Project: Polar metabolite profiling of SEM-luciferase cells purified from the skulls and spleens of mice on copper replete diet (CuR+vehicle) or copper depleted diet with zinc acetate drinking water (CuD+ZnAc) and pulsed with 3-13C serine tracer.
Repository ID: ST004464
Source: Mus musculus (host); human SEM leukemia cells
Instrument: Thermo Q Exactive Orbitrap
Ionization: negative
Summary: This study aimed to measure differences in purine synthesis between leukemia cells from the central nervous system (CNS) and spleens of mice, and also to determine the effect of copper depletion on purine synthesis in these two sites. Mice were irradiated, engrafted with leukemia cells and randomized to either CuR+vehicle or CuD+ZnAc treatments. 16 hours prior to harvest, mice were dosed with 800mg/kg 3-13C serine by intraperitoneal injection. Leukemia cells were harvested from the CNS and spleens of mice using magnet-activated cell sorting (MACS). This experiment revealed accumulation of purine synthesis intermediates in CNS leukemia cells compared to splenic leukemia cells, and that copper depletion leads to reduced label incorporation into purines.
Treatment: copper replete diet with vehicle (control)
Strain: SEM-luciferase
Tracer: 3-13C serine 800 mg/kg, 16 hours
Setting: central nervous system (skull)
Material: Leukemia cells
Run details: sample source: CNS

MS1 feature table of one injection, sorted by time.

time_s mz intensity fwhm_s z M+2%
622 647.011 4.5e5 9 - -
622 264.475 4.3e5 10 - -
622 89.006 4.3e5 21 - -
622 543.943 4.3e5 11 - -
622 280.451 3.7e5 14 - -
622 306.053 3.6e5 17 - -
623 415.038 1.7e6 18 - -
623 456.994 1.3e6 14 1 -
623 103.004 1.2e6 52 - -
623 535.039 1.1e6 13 - -
623 602.989 8.2e5 31 - -
623 533.207 6.6e5 24 - -
623 510.001 4.5e5 18 - -
623 226.997 4.0e5 11 - -
623 112.052 3.4e5 48 - -
623 562.909 3.4e5 18 - -
623 855.036 1.8e5 9 - -
624 72.993 1.2e6 24 - -
624 307.049 1.2e6 17 - -
624 483.045 5.9e5 17 - -
624 735.996 5.8e5 13 - -
624 519.192 4.8e5 23 - -
624 193.008 4.0e5 78 - -
624 438.984 3.5e5 10 - -
624 326.975 3.5e5 22 - -
624 417.009 3.3e5 15 - -
624 284.979 2.9e5 16 - -
624 189.005 1.7e5 12 - -
625 347.061 6.2e5 21 - -
625 184.002 3.7e5 8 - -
625 105.758 2.8e5 13 - -
625 448.006 2.6e5 15 - -
625 521.061 2.1e5 10 - -
625 125.900 1.8e5 16 - -
627 117.020 2.3e6 60 - -
627 135.026 1.3e6 14 - -
627 135.024 6.4e5 20 - -
627 195.052 6.2e5 26 - -
627 135.073 4.2e5 21 - -
627 437.020 4.1e5 14 - -
627 185.987 4.1e5 31 - -
627 352.043 3.3e5 18 - -
627 135.039 3.1e5 10 - -
627 311.063 2.9e5 22 - -
628 285.050 1.7e6 15 - -
628 909.997 9.5e5 13 1 -
628 568.058 7.4e5 8 - -
628 365.522 5.2e5 12 - -
628 142.051 4.3e5 31 - -
628 284.269 3.5e5 13 - -
628 91.022 3.0e5 111 - -
628 143.035 2.5e5 10 - -
628 82.030 2.2e5 9 - -
628 145.062 2.0e5 8 - -
628 213.078 1.6e5 8 - -
628 91.030 1.5e5 9 - -
629 80.965 3.2e6 13 - -
629 135.051 1.1e6 7 - -
629 522.043 5.7e5 16 - -
629 368.010 3.0e5 20 - -
629 237.125 2.8e5 32 - -
629 287.924 1.9e5 8 - -
630 587.033 1.1e6 10 - -
630 228.997 1.0e6 35 - -
630 265.149 3.0e5 77 - -
630 129.056 2.9e5 22 - -
630 142.981 2.6e5 16 - -
630 229.036 2.6e5 16 - -
630 156.013 2.3e5 51 - -
630 100.004 2.2e5 60 - -
630 112.004 1.9e5 5 - -
631 379.034 3.6e6 33 1 -
631 289.116 1.7e6 13 - -
631 417.024 1.4e6 15 - -
631 170.958 1.4e6 20 - -
631 378.038 1.1e6 21 - -
631 243.015 1.0e6 14 - -
631 500.974 9.1e5 14 - -
631 283.024 8.1e5 15 - -
631 290.969 5.3e5 21 - -
631 732.052 5.0e5 14 - -
631 453.022 4.9e5 14 - -
631 969.055 4.4e5 9 - -
631 685.012 3.0e5 15 - -
631 248.941 2.6e5 10 - -
631 606.077 2.6e5 17 - -
631 217.960 2.4e5 17 - -
631 124.003 2.3e5 16 - -
631 423.061 1.9e5 9 - -
631 295.068 1.9e5 9 - -
632 359.991 1.3e6 13 - -
632 189.052 8.3e5 17 - -
632 469.972 7.0e5 13 - -
632 111.020 6.5e5 23 - -
632 198.000 4.4e5 23 - -
633 570.076 1.2e6 15 - -
633 200.994 8.8e5 16 - -
633 216.952 5.9e5 18 - -
633 807.003 5.7e5 10 - -
633 280.024 4.5e5 16 - -
